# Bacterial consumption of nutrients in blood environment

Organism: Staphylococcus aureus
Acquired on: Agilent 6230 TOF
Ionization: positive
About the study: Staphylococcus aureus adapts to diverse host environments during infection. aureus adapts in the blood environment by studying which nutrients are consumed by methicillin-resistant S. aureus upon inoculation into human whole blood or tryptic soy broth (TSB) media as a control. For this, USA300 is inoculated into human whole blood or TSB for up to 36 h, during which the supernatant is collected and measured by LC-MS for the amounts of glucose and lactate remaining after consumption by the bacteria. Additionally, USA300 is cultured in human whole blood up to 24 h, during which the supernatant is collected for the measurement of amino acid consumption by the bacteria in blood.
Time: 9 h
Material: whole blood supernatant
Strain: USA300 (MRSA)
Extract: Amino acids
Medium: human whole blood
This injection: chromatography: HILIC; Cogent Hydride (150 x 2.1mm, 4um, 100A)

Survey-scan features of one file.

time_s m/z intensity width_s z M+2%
1249 113.050 8.3e3 12 - -
1251 307.126 1.3e4 105 - -
1251 305.119 1.1e4 11 - -
1252 279.124 1.3e4 16 - -
1252 199.085 1.0e4 25 - -
1252 92.992 6.7e3 59 - -
1253 127.032 3.6e4 26 - -
1253 262.096 1.3e4 10 - -
1253 315.025 8.9e3 41 - -
1254 172.030 1.4e4 180 - -
1254 133.559 7.2e3 148 - -
1255 199.125 9.7e3 16 - -
1255 273.079 8.3e3 10 - -
1256 232.106 1.5e4 9 - -
1256 212.107 8.1e3 6 - -
1256 224.104 8.0e3 6 - -
1256 413.223 7.7e3 6 - -
1257 272.104 1.0e4 14 - -
1257 264.104 6.8e3 9 - -
1258 76.036 1.8e4 163 - -
1258 213.110 1.5e4 9 - -
1258 313.997 1.1e4 37 - -
1258 312.155 8.9e3 9 - -
1258 328.970 7.3e3 43 - -
1259 182.106 2.7e4 74 - -
1259 322.187 1.7e4 34 - -
1259 235.110 1.3e4 21 - -
1260 291.101 1.2e4 6 - -
1260 176.041 7.7e3 7 - -
1260 339.205 6.8e3 10 - -
1261 134.085 2.2e4 104 - -
1261 115.080 1.5e4 256 - -
1261 276.092 9.3e3 8 - -
1261 369.065 7.3e3 155 - -
1262 205.058 1.6e4 89 - -
1262 248.090 1.3e4 13 - -
1262 319.135 7.6e3 9 - -
1262 351.182 7.2e3 14 - -
1263 278.214 1.8e4 78 - -
1264 262.099 1.3e4 6 - -
